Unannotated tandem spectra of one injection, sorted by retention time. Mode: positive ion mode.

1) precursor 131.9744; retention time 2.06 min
50.0800 (3), 72.9379 (4), 79.9553 (4), 80.9935 (10), 90.9039 (8), 99.0038 (38), 104.0091 (13), 113.9642 (3), 122.0196 (100), 131.9742 (4)

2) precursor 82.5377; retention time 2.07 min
50.5165 (5), 53.4595 (3), 55.0549 (4), 55.2999 (3), 60.3602 (3), 62.0246 (39), 63.2505 (3), 70.7083 (3), 71.0298 (100), 71.5301 (6)

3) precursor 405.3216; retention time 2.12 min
135.0297 (6), 151.0244 (54), 168.0548 (2), 169.0349 (100), 171.0137 (2), 216.8793 (2), 339.1835 (2), 355.3847 (2), 387.3125 (3), 405.3215 (39)

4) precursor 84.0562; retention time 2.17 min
54.0045 (4), 56.0502 (7), 67.0258 (4), 84.0563 (100)

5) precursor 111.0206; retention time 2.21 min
55.0548 (3), 56.9656 (6), 60.0450 (3), 69.0706 (3), 78.9995 (16), 79.0184 (8), 83.0608 (5), 88.0048 (100), 97.0102 (14)

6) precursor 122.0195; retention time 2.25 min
70.0133 (6), 78.9976 (5), 79.0184 (6), 80.9933 (3), 97.0081 (7), 99.0038 (3), 104.0092 (8), 109.9205 (2), 122.0196 (100)

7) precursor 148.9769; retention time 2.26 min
84.9603 (100), 121.0286 (74), 145.1462 (21)

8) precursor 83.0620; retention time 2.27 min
56.0503 (100), 60.0764 (28), 72.0287 (45), 75.0669 (27)

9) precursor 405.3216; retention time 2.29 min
92.0426 (2), 135.0295 (5), 151.0244 (51), 169.0349 (100), 171.0139 (3), 263.8585 (2), 355.4318 (2), 387.3105 (5), 405.3220 (35)

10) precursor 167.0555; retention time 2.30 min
84.9603 (100), 102.9708 (11), 107.0860 (1), 120.9813 (2), 125.9866 (5), 143.9968 (4), 148.9761 (1), 149.0451 (6), 151.0246 (1), 167.0556 (13)

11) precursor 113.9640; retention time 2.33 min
58.9961 (2), 69.0707 (4), 72.9378 (100), 73.0475 (51), 79.0549 (6), 90.9483 (30), 91.0580 (59), 96.0814 (4), 108.9589 (4), 113.9641 (15)

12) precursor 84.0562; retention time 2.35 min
56.0501 (8), 63.0232 (6), 72.0286 (6), 72.9782 (4), 84.0563 (100)

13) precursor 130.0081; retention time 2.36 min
60.9872 (3), 68.9527 (5), 78.9977 (38), 88.9532 (3), 97.0081 (100), 102.0135 (5), 102.0225 (3), 107.0015 (5), 120.0238 (32), 130.0086 (12)

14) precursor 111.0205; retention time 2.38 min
55.0187 (3), 56.9655 (3), 69.0454 (3), 78.9997 (10), 79.0185 (5), 82.9234 (3), 83.0498 (3), 83.0610 (3), 88.0049 (100), 97.0100 (14)

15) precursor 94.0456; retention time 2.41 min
62.0246 (29), 69.9031 (1), 71.0298 (100), 80.0352 (2), 82.0144 (2)

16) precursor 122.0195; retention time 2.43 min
56.9612 (2), 56.9925 (3), 60.9871 (4), 63.0467 (3), 70.0132 (6), 79.0185 (7), 97.0082 (8), 99.0038 (3), 104.0092 (7), 122.0195 (100)

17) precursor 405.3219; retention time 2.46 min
135.0298 (3), 137.0093 (2), 151.0244 (36), 153.0399 (2), 169.0348 (100), 170.1402 (2), 171.0139 (4), 275.8332 (2), 283.1960 (2), 405.3219 (36)

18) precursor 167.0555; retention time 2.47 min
84.9603 (100), 102.9707 (11), 120.9812 (2), 125.9866 (5), 143.9672 (1), 143.9970 (3), 148.9762 (1), 149.0451 (5), 151.0244 (1), 167.0555 (12)

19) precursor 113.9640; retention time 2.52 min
69.0705 (2), 72.9378 (100), 73.0475 (46), 79.0548 (4), 90.9483 (30), 91.0580 (63), 93.0373 (2), 96.0813 (4), 108.9586 (3), 113.9642 (16)

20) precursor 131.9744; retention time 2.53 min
72.9377 (4), 80.9933 (7), 90.9037 (10), 97.0080 (4), 99.0038 (33), 104.0091 (9), 122.0196 (100), 124.0937 (3)

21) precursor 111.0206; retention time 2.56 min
53.9940 (3), 56.9655 (3), 69.9836 (4), 78.9997 (11), 79.0185 (8), 83.0609 (3), 88.0049 (100), 97.0101 (15), 101.0252 (3), 106.0046 (6)

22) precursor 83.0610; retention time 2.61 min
51.0170 (2), 55.0549 (2), 60.0221 (3), 62.0246 (43), 63.0233 (18), 71.0298 (100), 72.0286 (41), 73.9742 (1), 80.0349 (5), 83.0611 (15)

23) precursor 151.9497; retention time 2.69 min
69.9836 (18), 82.0145 (8), 83.0153 (31), 87.9941 (16), 101.0255 (24), 106.0045 (8), 110.0092 (9), 111.0096 (41), 128.0196 (22), 129.0202 (100)

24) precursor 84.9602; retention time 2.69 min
56.9655 (52), 62.0247 (2), 71.0298 (3), 71.9525 (13), 84.9603 (100)

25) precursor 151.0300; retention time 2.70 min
69.9837 (19), 82.0145 (11), 83.0153 (32), 87.9941 (20), 100.0249 (9), 101.0255 (30), 110.0092 (11), 111.0096 (49), 128.0196 (22), 129.0203 (100)

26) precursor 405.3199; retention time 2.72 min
143.1019 (3), 151.0243 (42), 155.0187 (3), 169.0348 (100), 171.0141 (2), 232.9283 (3), 242.0324 (3), 290.3310 (2), 344.8731 (2), 405.3218 (32)

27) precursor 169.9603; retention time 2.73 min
83.0152 (7), 101.0255 (11), 107.9603 (57), 110.0092 (7), 111.0095 (26), 128.0195 (22), 129.0202 (100), 147.0307 (20), 151.9499 (10), 169.9604 (6)

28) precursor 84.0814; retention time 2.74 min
55.0549 (5), 56.0502 (5), 63.0234 (8), 72.0286 (27), 84.0814 (100)

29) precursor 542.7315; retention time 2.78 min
122.9248 (100), 206.8860 (92), 216.9035 (1), 290.8472 (31)

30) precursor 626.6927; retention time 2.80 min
122.9248 (100), 124.9228 (4), 204.8699 (2), 206.8858 (92), 290.8472 (52), 338.3126 (2), 374.8071 (3)

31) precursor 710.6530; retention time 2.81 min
122.9248 (84), 124.9227 (4), 206.8859 (100), 290.8472 (82), 320.8658 (2), 355.9469 (2), 374.8079 (5), 432.0780 (2), 458.7682 (3), 518.5955 (2)

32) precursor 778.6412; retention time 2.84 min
122.9248 (100), 133.1783 (2), 190.9120 (11), 206.8859 (100), 274.8733 (26), 290.8474 (78), 358.8339 (5), 374.8079 (3), 442.7959 (9), 458.7699 (3)

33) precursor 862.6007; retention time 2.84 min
122.9248 (91), 190.9122 (9), 206.8860 (100), 253.8363 (2), 274.8733 (28), 290.8474 (79), 358.8346 (6), 374.8073 (6), 442.7958 (13), 458.7691 (7)

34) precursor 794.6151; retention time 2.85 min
122.9248 (85), 124.9231 (2), 206.8859 (100), 290.8474 (74), 318.3064 (2), 320.8646 (2), 336.8444 (2), 374.8090 (8), 458.7689 (7), 592.8965 (2)

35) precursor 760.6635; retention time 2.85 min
122.9249 (100), 124.9229 (6), 190.9122 (19), 206.8860 (69), 270.2073 (3), 274.8733 (39), 290.8474 (46), 358.8342 (9), 426.8227 (5), 442.7974 (5)

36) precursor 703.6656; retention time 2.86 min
122.9249 (100), 124.9228 (14), 206.8860 (85), 208.8845 (10), 262.8530 (7), 274.8737 (8), 290.8475 (44), 292.8447 (15), 342.1319 (7), 563.7105 (7)

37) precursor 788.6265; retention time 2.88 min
122.9249 (100), 124.9229 (16), 206.8861 (84), 208.8838 (35), 274.8736 (11), 290.8477 (41), 292.8460 (22), 458.7714 (7), 466.0437 (6), 545.0124 (6)

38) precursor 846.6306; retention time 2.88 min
122.9249 (100), 190.9119 (18), 206.8860 (93), 274.8735 (42), 285.2350 (4), 290.8475 (64), 358.8347 (12), 442.7960 (9), 494.3143 (4), 568.9738 (4)

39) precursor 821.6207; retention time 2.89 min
122.9249 (100), 124.9231 (13), 173.2036 (7), 206.8859 (78), 208.8839 (15), 274.8734 (18), 290.8475 (46), 292.8453 (14), 293.2930 (6), 420.3427 (6)

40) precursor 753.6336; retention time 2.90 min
122.9248 (100), 124.9230 (18), 206.8859 (92), 208.8842 (17), 290.8473 (51), 292.8460 (18), 447.9590 (6), 458.7723 (8), 680.9080 (7), 747.6476 (7)

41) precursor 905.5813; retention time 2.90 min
122.9248 (100), 124.9231 (14), 206.8860 (82), 208.8839 (14), 217.2439 (12), 274.8731 (12), 290.8470 (69), 292.8443 (13), 458.7685 (7), 875.5797 (8)

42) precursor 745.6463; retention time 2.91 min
122.9248 (100), 124.9232 (14), 190.9121 (8), 206.8859 (100), 208.8841 (17), 290.8472 (52), 292.8459 (16), 374.8083 (5), 458.7728 (5), 509.0138 (6)

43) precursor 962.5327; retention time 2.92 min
101.0473 (4), 122.9248 (72), 206.8860 (100), 290.8475 (93), 374.8091 (7), 458.7698 (37), 542.3646 (4), 542.7298 (10), 591.3910 (4), 706.9937 (4)

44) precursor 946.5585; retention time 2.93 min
122.9247 (74), 124.9231 (14), 206.8859 (100), 208.8838 (26), 274.8732 (20), 290.8474 (66), 292.8448 (32), 358.8364 (8), 444.7946 (11), 458.7695 (10)

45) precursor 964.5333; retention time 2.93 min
122.9248 (84), 124.9230 (10), 206.8860 (100), 208.8839 (29), 290.8477 (84), 292.8453 (41), 458.7694 (26), 460.7679 (13), 542.7310 (7), 544.7277 (8)

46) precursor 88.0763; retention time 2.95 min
52.0439 (2), 60.0452 (2), 70.0658 (18), 71.0498 (100), 88.0764 (25)

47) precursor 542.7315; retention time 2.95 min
122.9249 (100), 206.8860 (84), 216.3927 (1), 290.8474 (28)

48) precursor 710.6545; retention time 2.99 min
122.9249 (80), 125.9679 (3), 204.8699 (3), 206.8859 (100), 206.9241 (3), 207.1087 (4), 290.8474 (59), 298.0004 (3), 374.8082 (4), 586.8610 (3)

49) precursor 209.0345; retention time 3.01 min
76.9651 (3), 99.0802 (2), 121.9664 (6), 122.9248 (44), 124.9230 (80), 131.0361 (2), 135.9820 (6), 153.9926 (100), 192.0690 (6), 209.0347 (35)

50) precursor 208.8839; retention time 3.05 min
50.0095 (2), 74.0606 (2), 121.9663 (6), 122.9247 (13), 124.9230 (23), 135.9818 (8), 153.9926 (100), 163.9880 (4), 191.0846 (2), 192.0685 (6)

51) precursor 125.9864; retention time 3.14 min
84.9603 (100), 102.9708 (13), 104.8793 (2)

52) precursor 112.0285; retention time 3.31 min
56.9655 (12), 57.0342 (2), 62.0025 (3), 66.0051 (12), 75.0104 (92), 81.0103 (5), 84.0156 (100), 89.0025 (9), 90.0155 (4), 93.0208 (8)

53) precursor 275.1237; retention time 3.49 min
70.0656 (9), 114.0553 (69), 116.0710 (18), 128.0704 (8), 142.0864 (16), 174.0762 (20), 175.1188 (7), 186.0761 (15), 229.1181 (10), 275.1229 (100)

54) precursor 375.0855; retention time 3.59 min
83.0222 (90), 139.0115 (46), 143.0414 (42), 161.0521 (93), 172.0680 (21), 179.0627 (24), 199.0438 (100), 203.0740 (15), 215.0737 (39), 233.0846 (19)

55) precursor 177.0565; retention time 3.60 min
61.0404 (100), 62.0374 (18), 62.0437 (25), 74.0244 (14), 115.9797 (27), 117.0298 (12), 118.0331 (19), 131.9745 (31), 135.0592 (9), 159.9694 (9)

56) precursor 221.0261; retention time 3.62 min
84.9603 (11), 133.9748 (28), 141.0253 (8), 143.9970 (20), 152.0412 (17), 160.9935 (12), 162.0074 (23), 175.0013 (31), 177.0364 (100), 193.0119 (14)

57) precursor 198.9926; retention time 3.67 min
55.9352 (6), 74.0971 (12), 83.0222 (100), 100.0761 (3), 113.9845 (3), 129.9792 (4), 139.0115 (29), 157.9662 (16), 157.9929 (7), 198.9928 (10)

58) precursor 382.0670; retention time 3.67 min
132.9824 (6), 185.9853 (16), 188.9723 (11), 189.9557 (7), 198.9928 (100), 202.9879 (11), 217.1608 (9), 230.9829 (8), 248.9936 (6), 263.9573 (6)

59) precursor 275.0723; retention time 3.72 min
126.0402 (20), 144.0508 (100), 154.0349 (8), 162.0611 (34), 170.0300 (51), 172.0455 (30), 188.0406 (79), 198.0251 (8), 216.0354 (64), 234.0462 (41)

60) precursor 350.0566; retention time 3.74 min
129.0400 (16), 155.0191 (11), 157.0347 (22), 173.0294 (18), 201.0241 (31), 214.0021 (11), 229.0195 (61), 232.0126 (14), 273.0091 (54), 291.0200 (100)

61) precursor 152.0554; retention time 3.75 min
67.9188 (3), 97.9920 (6), 116.0020 (13), 128.0999 (4), 133.9748 (11), 138.0341 (9), 152.0568 (100)

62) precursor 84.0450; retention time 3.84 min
56.0502 (30), 84.0450 (100)

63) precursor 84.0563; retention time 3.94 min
56.0502 (18), 84.0562 (100)

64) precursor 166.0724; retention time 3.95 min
88.9531 (5), 120.0241 (2), 130.0169 (2), 138.0343 (4), 140.0300 (3), 142.9669 (11), 148.0188 (49), 148.0276 (7), 149.0457 (3), 166.0725 (100)

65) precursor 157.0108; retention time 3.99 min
70.0658 (100), 111.0921 (6), 116.0710 (67), 139.0866 (2)

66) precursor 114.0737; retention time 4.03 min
50.9431 (3), 69.0707 (4), 72.9378 (37), 73.0475 (79), 79.0549 (6), 90.9482 (14), 91.0579 (100), 96.0812 (4), 104.8805 (3)

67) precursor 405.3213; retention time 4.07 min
60.0087 (3), 110.9977 (3), 124.1386 (3), 135.0292 (4), 151.0243 (46), 169.0348 (100), 216.8868 (5), 216.9018 (3), 398.1169 (3), 405.3211 (39)

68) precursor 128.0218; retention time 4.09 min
57.0344 (4), 78.9978 (21), 84.0450 (100), 97.0082 (54), 102.0139 (6), 106.1419 (5), 113.0004 (11), 120.0240 (22)

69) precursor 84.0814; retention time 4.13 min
53.0030 (44), 56.0502 (79), 63.0011 (14), 84.0815 (100)

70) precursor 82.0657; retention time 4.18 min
53.0030 (100), 53.9982 (17), 60.0066 (5), 67.9899 (9), 82.0657 (13)

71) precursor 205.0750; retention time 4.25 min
84.9603 (100), 102.9706 (9), 118.9430 (17), 128.0194 (10), 135.9702 (25), 136.9532 (12), 146.0300 (26), 163.0281 (12), 176.9720 (10), 187.0086 (12)

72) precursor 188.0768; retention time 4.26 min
86.9933 (14), 100.0249 (14), 105.0037 (14), 110.0092 (9), 118.0353 (20), 128.0196 (47), 146.0300 (100), 147.0307 (17), 147.0503 (16), 164.0403 (17)

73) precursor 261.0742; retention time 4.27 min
135.9454 (19), 141.9588 (39), 145.9662 (33), 149.9612 (23), 159.9693 (20), 161.9612 (33), 173.9610 (21), 176.9808 (100), 205.9509 (20), 219.9666 (45)

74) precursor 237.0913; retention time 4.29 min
106.9924 (18), 115.9797 (18), 125.0028 (18), 132.9875 (35), 134.9872 (12), 152.9975 (21), 159.9694 (100), 173.0136 (19), 177.9799 (57), 203.9955 (16)

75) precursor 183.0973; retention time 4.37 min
56.9430 (4), 72.9378 (9), 80.9933 (10), 97.9693 (17), 99.0038 (100), 113.9641 (74), 131.9744 (14), 141.9588 (26), 142.0256 (5), 159.9693 (17)

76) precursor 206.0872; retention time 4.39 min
84.9604 (27), 119.9754 (9), 120.9667 (14), 128.0196 (36), 146.0300 (100), 147.0312 (7), 157.9909 (7), 163.9402 (7), 164.0407 (17), 182.9806 (11)

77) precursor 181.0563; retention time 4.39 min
78.9977 (16), 84.9603 (98), 97.0082 (58), 102.9708 (10), 139.0345 (7), 145.0172 (8), 163.0280 (18), 163.0461 (13), 179.0611 (13), 181.0565 (100)

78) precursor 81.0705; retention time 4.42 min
53.0394 (11), 65.0392 (2), 66.0471 (2), 79.0549 (65), 81.0706 (100)

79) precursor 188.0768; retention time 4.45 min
86.9933 (11), 100.0249 (12), 105.0038 (13), 118.0353 (18), 128.0196 (47), 136.0457 (7), 146.0300 (100), 147.0307 (13), 147.0505 (14), 164.0405 (18)

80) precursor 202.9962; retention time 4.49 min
84.9603 (100), 97.9918 (8), 102.9707 (11), 113.9643 (4), 133.9749 (43), 143.9969 (79), 161.9701 (5), 162.0076 (76), 179.9800 (8), 180.0179 (7)

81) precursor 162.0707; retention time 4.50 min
84.9603 (100), 97.9918 (6), 102.9707 (9), 114.9566 (3), 116.0023 (5), 116.9723 (4), 117.9801 (7), 120.0239 (5), 125.9865 (3), 143.9970 (15)

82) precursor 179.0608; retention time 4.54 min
74.9535 (26), 84.9603 (10), 90.9482 (38), 118.9429 (77), 136.9533 (60), 137.0388 (6), 138.9929 (9), 155.9748 (4), 161.0502 (7), 179.0608 (100)

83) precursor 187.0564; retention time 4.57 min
84.9603 (10), 116.9521 (13), 118.0353 (13), 118.9677 (9), 119.9755 (26), 128.0195 (29), 145.0347 (11), 146.0300 (100), 163.9651 (9), 164.0405 (16)

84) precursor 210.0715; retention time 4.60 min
55.9351 (14), 129.0185 (100), 139.0027 (34), 140.0300 (29), 147.0289 (62), 150.0144 (30), 157.0133 (66), 168.0248 (87), 175.0237 (54), 208.0142 (18)

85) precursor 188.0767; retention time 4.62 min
86.9933 (16), 100.0248 (11), 105.0037 (17), 118.0352 (23), 128.0195 (48), 136.0456 (6), 146.0299 (100), 147.0308 (12), 147.0504 (18), 164.0403 (15)

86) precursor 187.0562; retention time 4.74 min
84.9603 (17), 116.9521 (20), 118.0353 (17), 118.9676 (17), 119.9755 (47), 128.0195 (32), 145.0347 (15), 146.0299 (100), 163.9649 (17), 164.0404 (19)

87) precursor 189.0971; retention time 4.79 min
68.9828 (15), 86.9933 (79), 105.0037 (100), 121.9729 (7), 123.0142 (11), 129.0201 (8), 147.0310 (14), 147.0504 (47), 148.0275 (14), 165.0609 (13)

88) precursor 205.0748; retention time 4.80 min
84.9604 (100), 102.9707 (12), 118.9430 (28), 128.9510 (7), 135.9703 (21), 136.9534 (25), 146.0299 (11), 163.0279 (16), 176.9719 (11), 187.0818 (14)

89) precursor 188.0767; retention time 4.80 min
86.9932 (21), 100.0247 (9), 105.0038 (18), 110.0091 (10), 118.0352 (17), 128.0195 (50), 146.0299 (100), 147.0308 (11), 147.0504 (26), 164.0405 (15)

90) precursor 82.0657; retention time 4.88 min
53.0030 (100), 53.9982 (18), 67.9900 (11), 80.0583 (7), 82.0658 (17)

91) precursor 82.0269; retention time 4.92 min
53.0029 (100), 53.9982 (18), 67.9899 (7), 73.0723 (3), 76.1064 (4), 78.0090 (5), 78.9678 (5), 80.0581 (8)

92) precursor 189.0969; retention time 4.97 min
68.9828 (12), 86.9933 (69), 105.0037 (100), 121.9730 (9), 123.0140 (11), 129.0201 (9), 147.0312 (13), 147.0503 (43), 148.0277 (10), 165.0607 (10)

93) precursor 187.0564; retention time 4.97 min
84.9603 (15), 116.9520 (26), 117.9598 (16), 118.0352 (16), 118.9677 (23), 119.9755 (62), 128.0195 (30), 146.0299 (100), 163.9650 (19), 164.0405 (16)

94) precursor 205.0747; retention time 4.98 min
84.9603 (100), 90.9483 (13), 102.9708 (9), 118.9430 (35), 128.9511 (10), 135.9702 (24), 136.9533 (24), 163.0278 (16), 176.9720 (12), 187.0817 (23)

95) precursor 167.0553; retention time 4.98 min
78.9976 (4), 84.9603 (100), 88.9907 (6), 97.0080 (10), 102.9707 (12), 106.9924 (5), 107.0012 (7), 125.0029 (9), 149.0452 (9), 167.0553 (21)

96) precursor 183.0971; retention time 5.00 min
56.9429 (4), 72.9378 (12), 80.9933 (7), 90.9482 (5), 97.9693 (21), 99.0037 (66), 113.9640 (100), 131.9745 (23), 141.9587 (39), 159.9692 (29)

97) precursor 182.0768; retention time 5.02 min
84.9604 (6), 96.9723 (4), 97.0081 (8), 105.9352 (4), 112.9672 (6), 122.0197 (6), 135.9702 (13), 140.0299 (100), 140.9617 (4), 163.9401 (13)

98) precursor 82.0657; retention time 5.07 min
53.0029 (100), 53.9982 (13), 67.9900 (12), 82.0657 (21)

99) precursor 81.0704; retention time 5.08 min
53.0393 (13), 60.0753 (2), 62.8910 (2), 79.0549 (54), 81.0705 (100)

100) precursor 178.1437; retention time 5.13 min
60.0452 (5), 113.9640 (15), 115.9796 (78), 131.9744 (100), 133.9900 (14), 135.9454 (18), 141.9587 (6), 149.9850 (24), 153.9559 (11), 159.9693 (35)

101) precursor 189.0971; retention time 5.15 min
68.9828 (13), 86.9933 (76), 105.0037 (100), 121.9731 (13), 123.0140 (12), 147.0311 (11), 147.0502 (52), 148.0275 (18), 165.0608 (15), 165.9628 (8)

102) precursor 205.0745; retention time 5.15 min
84.9603 (100), 90.9484 (11), 105.0037 (10), 118.9429 (42), 128.9510 (16), 135.9702 (21), 136.9532 (31), 163.0280 (13), 176.9719 (18), 187.0818 (23)

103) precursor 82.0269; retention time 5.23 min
52.0188 (4), 53.0029 (100), 53.9489 (4), 53.9982 (16), 54.0107 (6), 67.9900 (13), 77.9149 (5), 78.0092 (5), 80.0584 (4)

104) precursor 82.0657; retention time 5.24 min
53.0029 (100), 53.9982 (13), 55.9360 (4), 66.0572 (5), 67.9899 (17), 72.8819 (5), 80.0581 (9), 82.0657 (20)

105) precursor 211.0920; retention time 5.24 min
80.9933 (13), 86.9934 (5), 95.0860 (8), 99.0037 (100), 108.9880 (14), 126.9984 (74), 128.0198 (7), 145.0092 (5), 169.0348 (7), 193.0528 (5)

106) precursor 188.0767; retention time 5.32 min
86.9932 (40), 105.0037 (44), 110.0091 (18), 113.9641 (25), 118.0351 (13), 128.0194 (86), 146.0299 (100), 147.0503 (48), 164.0403 (17), 165.0608 (14)

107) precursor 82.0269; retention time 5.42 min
53.0029 (100), 53.9982 (23), 53.9994 (4), 67.9899 (9), 73.0164 (4)

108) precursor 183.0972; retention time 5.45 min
56.9429 (4), 72.9378 (12), 80.9933 (3), 90.9483 (4), 97.9693 (20), 99.0038 (25), 113.9640 (100), 131.9745 (23), 141.9587 (38), 159.9693 (27)

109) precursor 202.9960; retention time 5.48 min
84.9603 (95), 102.9707 (10), 113.9641 (15), 117.9801 (10), 133.9749 (100), 143.9970 (54), 151.9855 (11), 162.0075 (64), 179.9806 (19), 184.9697 (28)

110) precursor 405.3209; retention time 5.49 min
126.8273 (3), 135.0294 (4), 151.0243 (44), 153.0041 (3), 169.0348 (100), 178.9094 (2), 216.8910 (5), 248.1835 (2), 387.3108 (3), 405.3217 (37)

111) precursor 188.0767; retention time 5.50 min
86.9933 (50), 105.0037 (54), 110.0092 (25), 113.9640 (31), 128.0195 (97), 146.0300 (100), 147.0312 (13), 147.0504 (56), 164.0404 (17), 165.0605 (14)

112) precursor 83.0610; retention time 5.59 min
53.0029 (3), 55.0549 (100), 56.0501 (3), 59.9996 (2), 62.0244 (3), 71.0297 (11), 72.0285 (3), 83.0610 (27)

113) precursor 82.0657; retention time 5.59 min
53.0029 (100), 53.9982 (20), 62.0246 (20), 67.9899 (13), 71.0298 (65), 80.0354 (7), 82.0657 (19)

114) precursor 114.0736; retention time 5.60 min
69.0706 (4), 72.0751 (3), 72.0815 (5), 72.9378 (100), 73.0475 (60), 79.0548 (5), 90.9483 (28), 91.0013 (3), 91.0579 (68), 96.0814 (5)

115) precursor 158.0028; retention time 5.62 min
56.9655 (7), 78.9977 (13), 95.9738 (8), 97.0081 (20), 106.9924 (95), 111.9687 (49), 125.0028 (100), 129.9791 (15), 139.9633 (6), 158.0032 (6)

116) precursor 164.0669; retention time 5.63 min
100.0247 (4), 104.0092 (7), 116.9518 (3), 117.9597 (4), 118.0352 (3), 118.9675 (6), 119.9755 (13), 122.0196 (100), 128.0193 (6), 146.0298 (18)

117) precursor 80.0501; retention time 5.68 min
53.0029 (37), 53.9982 (11), 54.1308 (3), 54.6981 (3), 59.6515 (3), 62.6735 (3), 80.0501 (100)

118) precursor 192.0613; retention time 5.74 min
99.0038 (54), 110.0092 (25), 122.0197 (6), 123.9646 (14), 126.9984 (19), 128.0195 (100), 132.0038 (17), 146.0299 (12), 150.0143 (51), 169.0345 (13)

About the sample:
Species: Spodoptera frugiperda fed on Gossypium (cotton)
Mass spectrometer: Q Exactive
Preparation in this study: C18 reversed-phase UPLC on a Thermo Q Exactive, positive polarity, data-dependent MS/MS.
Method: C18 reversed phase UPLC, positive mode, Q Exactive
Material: larval midgut content
Project: Massive Cotton pos gutcontent faeces
